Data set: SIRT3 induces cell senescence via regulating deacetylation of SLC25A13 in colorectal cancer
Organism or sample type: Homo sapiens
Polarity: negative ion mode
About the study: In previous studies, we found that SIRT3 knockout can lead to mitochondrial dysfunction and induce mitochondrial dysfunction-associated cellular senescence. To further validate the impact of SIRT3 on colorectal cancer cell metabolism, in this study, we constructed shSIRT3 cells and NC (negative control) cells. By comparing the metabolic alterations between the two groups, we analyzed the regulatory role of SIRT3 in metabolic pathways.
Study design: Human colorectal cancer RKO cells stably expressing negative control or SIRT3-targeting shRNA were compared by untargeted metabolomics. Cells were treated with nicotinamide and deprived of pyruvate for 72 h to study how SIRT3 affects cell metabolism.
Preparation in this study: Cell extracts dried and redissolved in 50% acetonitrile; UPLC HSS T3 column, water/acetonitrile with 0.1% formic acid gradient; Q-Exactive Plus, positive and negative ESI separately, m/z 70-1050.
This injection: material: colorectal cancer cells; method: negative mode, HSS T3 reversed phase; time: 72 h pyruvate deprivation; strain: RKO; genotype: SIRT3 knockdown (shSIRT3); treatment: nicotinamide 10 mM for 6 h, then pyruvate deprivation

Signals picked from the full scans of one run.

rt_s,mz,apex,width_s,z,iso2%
794,369.1359,2.6e5,5,-,-
794,723.5135,2.5e5,8,-,-
794,281.2109,2.5e5,4,-,-
794,434.3025,2.4e5,5,-,-
794,201.0757,2.4e5,8,-,-
794,134.9199,2.3e5,8,-,-
794,103.0018,2.2e5,12,-,-
794,140.0447,2.1e5,20,-,-
795,370.2944,7.6e5,6,1,-
795,298.2010,6.7e5,5,-,-
795,338.2322,3.9e5,4,-,-
795,360.2660,3.1e5,4,-,-
795,289.0666,2.0e5,10,-,-
795,599.4978,1.9e5,21,-,-
797,460.3084,3.2e5,7,-,-
797,114.9343,3.1e5,14,-,-
797,213.0137,2.7e5,11,-,-
797,199.0720,2.0e5,35,-,-
797,351.1467,1.9e5,4,-,-
798,130.0392,1.2e6,15,-,-
798,191.0557,1.1e6,14,-,-
798,171.0657,7.5e5,53,-,-
798,194.9720,6.7e5,5,-,-
798,116.0235,5.3e5,10,-,-
798,196.0235,3.2e5,4,-,-
798,138.0290,2.8e5,23,-,-
798,196.9703,2.7e5,4,-,-
798,133.0388,2.1e5,19,-,-
798,203.9380,2.0e5,4,-,-
798,89.0126,1.9e5,11,-,-
799,110.0341,9.4e5,55,-,-
799,133.0501,7.7e5,70,-,-
799,92.0235,7.4e5,92,-,-
799,93.0075,4.3e5,43,-,-
799,120.0184,3.4e5,27,-,-
799,632.3713,1.9e5,4,-,-
800,131.0346,1.7e6,9,-,-
800,121.0500,1.1e6,44,-,-
800,186.0768,9.8e5,43,-,-
800,122.0340,7.9e5,44,-,-
800,147.0658,6.3e5,49,-,-
800,198.0768,5.4e5,50,-,-
800,149.0450,4.4e5,76,-,-
800,377.1622,2.7e5,5,-,-
800,189.0764,2.6e5,22,-,-
800,211.0721,2.5e5,12,-,-
800,174.0766,2.4e5,26,-,-
800,104.0235,2.3e5,14,-,-
800,232.0825,2.3e5,13,-,-
800,239.1036,2.3e5,25,-,-
800,119.0232,2.2e5,23,-,-
800,176.0448,2.2e5,54,-,-
800,177.0764,2.1e5,18,-,-
800,216.0874,2.1e5,11,-,-
801,692.6169,2.4e6,6,1,15
801,377.2710,1.0e6,15,-,-
801,338.2323,7.4e5,4,-,-
801,334.2374,4.9e5,4,-,-
801,358.2407,4.7e5,5,-,-
801,213.1117,4.1e5,6,-,-
801,150.0290,3.9e5,44,-,-
801,344.2690,3.7e5,6,-,-
801,241.1795,3.6e5,6,-,-
801,666.6016,3.6e5,6,-,-
801,115.9155,3.5e5,9,-,-
801,115.8780,3.3e5,12,-,-
801,188.0560,3.2e5,15,-,-
801,215.1274,3.0e5,9,-,-
801,123.0180,2.9e5,17,-,-
801,682.5933,2.6e5,6,-,-
801,187.0606,2.5e5,35,-,-
801,160.0610,2.2e5,43,-,-
801,459.3251,2.0e5,7,-,-
802,142.9271,1.7e6,10,-,-
802,295.2264,1.5e6,5,-,-
802,293.2110,1.3e6,4,-,-
802,370.2768,1.2e6,6,1,-
802,199.0959,1.2e6,5,-,-
802,364.2478,1.0e6,4,-,-
802,336.2167,9.6e5,4,-,-
802,165.0175,8.9e5,6,-,-
802,309.2059,8.8e5,5,-,-
802,642.3932,7.6e5,4,1,-
802,129.9738,7.6e5,8,-,-
802,367.2296,7.1e5,19,-,-
802,554.4765,7.0e5,6,1,-
802,171.1009,7.0e5,6,-,-
802,380.2426,6.7e5,5,-,-
802,489.2754,6.5e5,19,1,-
802,115.9146,6.3e5,9,-,-
802,396.2380,6.0e5,4,-,-
802,722.5113,5.7e5,9,-,-
802,366.2269,5.6e5,4,-,-
802,325.2368,5.5e5,5,-,-
802,201.1116,5.3e5,5,-,-
802,227.1274,5.2e5,7,-,-
802,307.2265,4.8e5,4,-,-
802,325.1994,4.4e5,6,-,-
802,773.5313,4.1e5,19,-,-
802,327.2161,4.1e5,5,-,-
802,329.2320,4.0e5,4,-,-
802,408.1592,3.8e5,6,-,-
802,310.2375,3.7e5,4,-,-
802,322.2374,3.7e5,4,-,-
802,313.2369,3.7e5,8,-,-
802,130.9271,3.3e5,17,-,-
802,356.2618,3.1e5,6,-,-
802,708.6117,3.1e5,9,-,-
802,336.2530,2.9e5,4,-,-
802,197.1167,2.9e5,4,-,-
802,225.1116,2.8e5,4,-,-
802,395.1514,2.7e5,5,-,-
802,346.2138,2.6e5,10,-,-
802,249.0980,2.4e5,8,-,-
802,443.2461,2.2e5,5,-,-
802,505.3303,1.9e5,4,-,-
803,298.1550,7.0e5,19,-,-
803,658.3868,6.7e5,4,1,-
803,335.2454,4.2e5,5,-,-
803,381.2450,3.8e5,8,-,-
803,421.2248,3.3e5,10,-,-
803,115.9599,3.0e5,7,-,-
803,160.0498,1.9e5,24,-,-
803,391.2593,3.1e5,7,-,-
804,429.1718,1.7e6,4,1,-
804,131.0346,1.4e6,4,-,-
804,485.2806,5.4e5,19,-,-
804,867.5078,2.4e5,19,-,-
804,78.9170,2.4e5,29,-,-
805,355.2628,7.1e5,4,-,-
805,455.1873,6.2e5,4,-,-
805,194.9721,6.1e5,4,-,-
806,465.3022,1.4e6,12,-,-
806,353.2141,1.2e6,19,-,-
806,401.2892,3.7e5,4,-,-
807,309.1728,2.0e6,10,-,-
807,888.6206,1.8e6,8,1,22
807,865.4989,1.0e6,12,1,-
807,269.1206,1.0e6,10,-,-
807,397.2244,7.5e5,10,-,-
807,904.6146,6.3e5,9,1,-
807,323.1672,5.4e5,19,-,-
807,878.5995,2.6e5,10,-,-
807,819.5476,2.6e5,5,-,-
807,236.0949,2.5e5,9,-,-
807,747.4926,2.5e5,15,-,-
807,399.0889,2.1e5,10,-,-
808,187.9401,1.7e6,15,-,-
808,709.6072,1.4e6,3,-,-
808,145.9398,1.3e6,3,-,-
808,558.2812,8.7e5,4,-,-
808,191.9445,8.5e5,4,-,-
808,173.9244,7.7e5,4,-,-
808,390.8697,7.5e5,3,-,-
808,229.9357,7.4e5,15,-,-
808,528.2712,5.0e5,8,-,-
808,481.2548,4.5e5,4,-,-
808,511.3031,3.6e5,5,-,-
808,552.2713,3.1e5,5,-,-
808,746.4982,2.5e5,8,-,-
809,571.2866,2.4e6,4,1,-
809,786.5259,2.1e6,5,1,21
809,857.5148,2.0e6,4,1,24
809,148.9371,1.8e6,4,-,-
809,91.9192,1.6e6,4,-,-
809,810.5259,1.4e6,4,1,-
809,211.9129,1.3e6,4,-,-
809,483.2709,1.2e6,5,-,-
809,232.9297,1.2e6,14,-,-
809,569.2707,1.2e6,4,-,-
809,590.3437,9.0e5,6,1,-
809,760.5112,8.1e5,4,1,29
809,745.5485,7.8e5,7,-,-
809,528.3072,7.3e5,3,-,-
809,96.8357,5.4e5,7,-,-
809,719.5312,5.2e5,5,1,-
809,506.2869,5.2e5,5,-,-
809,281.2466,4.9e5,4,-,-
809,167.9299,4.4e5,3,-,-
809,564.3280,4.3e5,6,-,-
809,507.2708,3.5e5,5,-,-
809,435.2497,3.5e5,7,-,-
809,502.2926,3.5e5,4,-,-
809,852.5714,3.3e5,20,1,-
809,861.5458,3.1e5,4,-,-
809,779.5586,3.0e5,20,-,-
809,824.5414,2.5e5,8,-,-
809,850.5565,2.3e5,20,-,-
809,523.2847,2.1e5,6,-,-
809,686.4735,2.0e5,13,-,-
810,568.3595,1.5e6,7,1,-
810,524.2971,1.4e6,6,-,-
810,578.2160,1.3e6,6,1,-
810,748.5092,1.2e6,7,1,30
810,624.2215,1.0e6,6,1,-
810,309.8549,7.7e5,7,-,-
810,310.8631,5.0e5,15,-,-
810,182.9177,4.0e5,4,-,-
810,98.9049,3.4e5,9,-,-
810,126.8790,3.3e5,7,-,-
810,686.2580,2.6e5,8,-,-
810,476.2763,2.2e5,5,-,-
810,494.2503,2.1e5,5,-,-
811,199.8852,1.5e6,8,-,-
811,159.8850,1.3e6,8,-,-
811,228.9032,1.2e6,4,-,-
811,123.9001,1.1e6,7,-,-
811,206.9711,1.0e6,7,-,-
811,355.8478,8.5e5,7,-,-
811,484.7874,8.0e5,10,-,-
811,161.8828,7.4e5,7,-,-
811,163.9269,6.7e5,17,-,-
811,153.8981,6.4e5,7,-,-
811,480.3085,6.1e5,7,1,-
811,170.8690,5.7e5,8,-,-
811,128.9576,5.6e5,87,-,-
811,311.8505,3.5e5,7,-,-
811,500.2761,3.4e5,5,-,-
811,138.8582,3.2e5,7,-,-
811,195.8928,2.8e5,7,-,-
811,455.7848,2.7e5,8,-,-
811,125.8972,2.6e5,13,-,-
811,128.8761,2.6e5,6,-,-
811,697.2263,2.4e5,5,-,-
811,855.6555,2.3e5,8,-,-
811,163.8802,2.3e5,5,-,-
811,329.0289,2.1e5,9,-,-
811,155.8952,2.0e5,8,-,-
812,136.8613,1.8e6,9,-,-
812,141.8662,1.0e6,11,-,-
812,180.9172,8.2e5,10,-,-
812,222.9120,7.4e5,7,-,-
812,160.8401,5.4e5,31,-,-
812,162.8372,4.8e5,22,-,-
812,143.8632,4.7e5,10,-,-
812,141.9106,4.3e5,12,-,-
812,172.8660,3.5e5,11,-,-
812,326.9018,3.1e5,6,-,-
812,372.8376,2.9e5,7,-,-
812,635.2576,2.1e5,10,-,-
813,104.9261,2.1e6,11,-,-
813,258.9146,1.8e6,13,-,-
813,87.9234,1.4e6,15,-,-
813,353.8471,1.3e6,12,-,-
813,334.8621,1.0e6,11,-,-
813,187.9271,7.5e5,13,-,-
813,404.8440,6.3e5,8,-,-
813,144.9414,4.6e5,14,-,-
813,136.9079,4.3e5,17,-,-
813,275.9047,3.6e5,16,-,-
813,119.9132,3.5e5,14,-,-
813,101.9230,3.3e5,16,-,-
813,375.8417,2.7e5,13,-,-
813,351.8523,2.5e5,11,-,-
813,333.8574,2.1e5,5,-,-
814,188.9314,1.7e6,16,-,-
814,349.8655,1.4e6,13,1,-
814,370.8372,6.7e5,11,-,-
814,482.7869,6.4e5,11,-,-
814,182.8949,5.9e5,15,-,-
814,343.8183,4.6e5,8,-,-
814,191.8534,4.0e5,11,-,-
814,191.9270,3.8e5,15,-,-
814,420.8393,2.3e5,12,-,-
814,196.9248,1.9e5,10,-,-
815,215.8790,3.0e5,12,-,-
815,554.7168,2.1e5,10,-,-
816,180.8979,1.7e6,16,-,-
816,308.8627,1.7e6,13,-,-
816,248.0788,1.1e6,14,2,-
816,186.8959,8.8e5,12,-,-
816,326.8285,8.3e5,12,-,-
816,305.8592,3.9e5,15,-,-
816,170.8823,3.8e5,13,-,-
816,185.8640,3.1e5,11,-,-
816,347.8704,1.9e5,12,-,-
817,320.8848,8.5e5,15,-,-
817,212.8831,7.8e5,13,-,-
817,297.8258,5.4e5,13,-,-
817,241.0708,5.0e5,14,-,-
817,159.8768,3.8e5,12,-,-
817,188.9475,2.3e5,14,-,-
817,161.8739,2.1e5,12,-,-
817,408.7871,1.9e5,10,-,-
818,102.9468,1.3e6,17,-,-
818,321.8706,4.9e5,13,-,-
818,192.9310,2.7e5,13,-,-
818,239.9022,1.3e6,12,-,-
818,168.8852,1.2e6,13,-,-
818,105.9339,7.8e5,18,-,-
818,325.8527,4.5e5,13,-,-
818,498.7818,3.2e5,14,-,-
818,342.8424,3.2e5,11,-,-
818,232.7626,3.2e5,10,-,-
818,188.8931,2.6e5,11,-,-
818,306.8672,2.6e5,10,-,-
818,409.0044,2.4e5,19,-,-
818,298.8336,2.3e5,11,-,-
818,292.8951,2.1e5,11,-,-
818,234.7601,1.9e5,9,-,-
819,122.8922,1.7e6,15,-,-
819,195.9044,1.6e6,13,-,-
819,178.9760,7.3e5,17,-,-
819,324.8447,7.3e5,15,-,-
819,213.9151,6.2e5,10,-,-
819,561.5376,3.3e5,12,-,-
819,453.7843,2.8e5,14,-,-
819,314.8161,2.6e5,11,-,-
820,134.0453,1.9e6,44,-,-
820,285.1249,2.3e5,13,-,-
821,124.8893,5.3e5,16,-,-
821,181.0700,1.9e5,22,-,-
822,240.9007,5.5e5,15,-,-
823,245.8934,2.4e6,9,-,-
823,217.8640,1.9e6,9,-,-
823,225.8958,1.7e6,20,-,-
823,144.9215,1.0e6,4,-,-
823,197.9007,8.5e5,11,-,-
823,248.9205,7.5e5,14,-,-
823,227.8930,6.3e5,12,-,-
823,187.8718,5.0e5,9,-,-
823,244.8832,4.1e5,8,-,-
823,189.8689,4.0e5,10,-,-
823,247.8911,3.7e5,9,-,-
823,219.8611,2.8e5,8,-,-
823,341.8345,2.1e5,10,-,-
823,125.8712,1.9e5,7,-,-
824,249.8475,2.4e6,5,-,-
824,276.8665,2.3e6,4,-,-
824,259.8764,2.2e6,4,-,-
824,252.9150,1.9e6,9,-,-
824,251.8446,1.5e6,5,-,-
824,242.8861,1.4e6,7,-,-
824,232.8572,1.4e6,6,-,-
824,224.9198,1.4e6,7,-,-
824,100.9316,1.3e6,3,-,-
824,269.9053,1.2e6,4,-,-
824,116.9190,1.0e6,4,-,-
824,241.9101,9.5e5,4,-,-
824,234.8543,9.1e5,7,-,-
824,231.8812,7.7e5,4,-,-
824,278.8635,7.4e5,4,-,-
824,214.8908,6.1e5,6,-,-
824,261.8734,5.5e5,5,-,-
824,226.8225,4.7e5,7,-,-
824,204.8622,3.3e5,6,-,-
824,233.8421,2.7e5,5,-,-
824,206.8593,2.6e5,5,-,-
825,134.8927,1.9e6,3,-,-
825,222.8284,1.8e6,7,-,-
825,224.8254,1.6e6,6,-,-
825,307.8426,9.4e5,5,-,-
825,201.9045,3.0e5,5,-,-
825,295.8300,2.8e5,4,-,-
825,324.8328,2.7e5,5,-,-
825,268.8112,2.7e5,9,-,-
825,235.8424,2.4e5,10,-,-
826,118.9308,9.2e5,5,-,-
826,241.7920,3.1e5,10,-,-
826,358.8395,2.9e5,11,-,-
826,171.9299,2.4e5,10,-,-
826,466.7922,2.3e5,15,-,-
826,243.7890,2.1e5,5,-,-
826,407.7793,2.1e5,14,-,-
827,163.8955,1.9e6,9,-,-
827,209.8323,1.0e6,9,-,-
827,165.8926,6.4e5,6,-,-
827,174.9245,4.5e5,10,-,-
827,494.7874,3.4e5,8,-,-
827,362.7822,3.3e5,13,-,-
827,221.9013,3.1e5,6,-,-
827,203.8432,3.1e5,19,-,-
827,155.8637,2.9e5,9,-,-
827,784.1460,2.2e5,14,-,-
827,177.8430,2.2e5,7,-,-
827,179.8401,2.2e5,10,-,-
827,253.8180,1.9e5,10,-,-
828,280.8236,6.6e5,9,-,-
828,201.8004,5.2e5,10,-,-
828,153.8667,3.8e5,9,-,-
828,193.8139,3.5e5,7,-,-
828,364.7822,2.9e5,12,-,-
828,282.8207,2.4e5,9,-,-
828,208.8235,2.0e5,6,-,-
828,172.8617,1.9e5,10,-,-
828,307.7606,1.9e5,6,-,-
829,295.7348,1.4e6,4,-,-
829,136.8897,1.2e6,9,-,-
829,246.8851,6.7e5,9,-,-
829,288.8576,6.3e5,10,-,-
829,101.9319,5.7e5,6,-,-
829,251.8208,5.5e5,10,-,-
829,135.8928,4.5e5,9,-,-
829,296.8185,4.3e5,5,-,-
829,191.8446,3.3e5,10,-,-
829,308.7465,2.9e5,6,-,-
829,241.7564,2.8e5,5,-,-
829,434.7123,2.6e5,7,-,-
829,403.7848,2.5e5,11,-,-
829,324.7508,2.5e5,8,-,-
